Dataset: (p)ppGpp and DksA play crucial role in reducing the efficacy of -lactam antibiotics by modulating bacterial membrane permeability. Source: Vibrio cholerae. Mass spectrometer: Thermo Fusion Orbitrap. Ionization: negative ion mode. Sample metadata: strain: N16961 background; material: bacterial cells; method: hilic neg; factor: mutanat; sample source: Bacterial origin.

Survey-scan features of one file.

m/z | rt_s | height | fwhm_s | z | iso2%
270.2158 | 393 | 8.0e3 | 46 | - | -
516.7007 | 393 | 7.7e3 | 16 | - | -
127.0763 | 393 | 6.7e3 | 34 | - | -
267.1967 | 393 | 6.2e3 | 28 | - | -
199.0976 | 393 | 5.1e3 | 27 | - | -
90.0276 | 393 | 4.8e3 | 30 | - | -
329.1528 | 393 | 4.6e3 | 9 | - | -
338.9890 | 395 | 3.3e4 | 27 | - | -
154.9281 | 395 | 2.8e4 | 23 | - | -
220.9711 | 395 | 2.7e4 | 21 | - | -
380.7678 | 395 | 1.8e4 | 21 | - | -
382.7651 | 395 | 1.4e4 | 21 | - | -
222.9681 | 395 | 1.1e4 | 19 | - | -
464.7498 | 395 | 9.6e3 | 19 | - | -
418.7238 | 395 | 8.4e3 | 21 | - | -
266.8169 | 395 | 8.4e3 | 16 | - | -
390.8359 | 395 | 8.3e3 | 21 | - | -
420.7211 | 395 | 8.3e3 | 21 | - | -
294.1793 | 395 | 7.9e3 | 27 | - | -
518.6981 | 395 | 7.7e3 | 23 | - | -
440.7237 | 395 | 7.7e3 | 14 | - | -
244.8349 | 395 | 7.4e3 | 19 | - | -
112.8959 | 395 | 7.3e3 | 19 | - | -
122.0327 | 395 | 6.8e3 | 94 | - | -
173.1182 | 395 | 6.4e3 | 115 | - | -
466.7476 | 395 | 5.3e3 | 16 | - | -
151.0399 | 395 | 5.2e3 | 28 | - | -
140.0352 | 395 | 5.1e3 | 27 | - | -
456.6978 | 395 | 5.0e3 | 18 | - | -
228.0279 | 395 | 4.9e3 | 9 | - | -
171.0774 | 395 | 4.8e3 | 27 | - | -
110.8989 | 397 | 4.1e4 | 21 | - | -
290.8613 | 397 | 2.5e4 | 23 | - | -
92.9278 | 397 | 2.5e4 | 19 | - | -
404.8123 | 397 | 2.5e4 | 27 | - | -
94.9249 | 397 | 1.8e4 | 19 | - | -
364.7938 | 397 | 1.3e4 | 21 | - | -
282.7908 | 397 | 1.1e4 | 19 | - | -
106.0409 | 397 | 1.0e4 | 44 | - | -
284.7881 | 397 | 9.6e3 | 18 | - | -
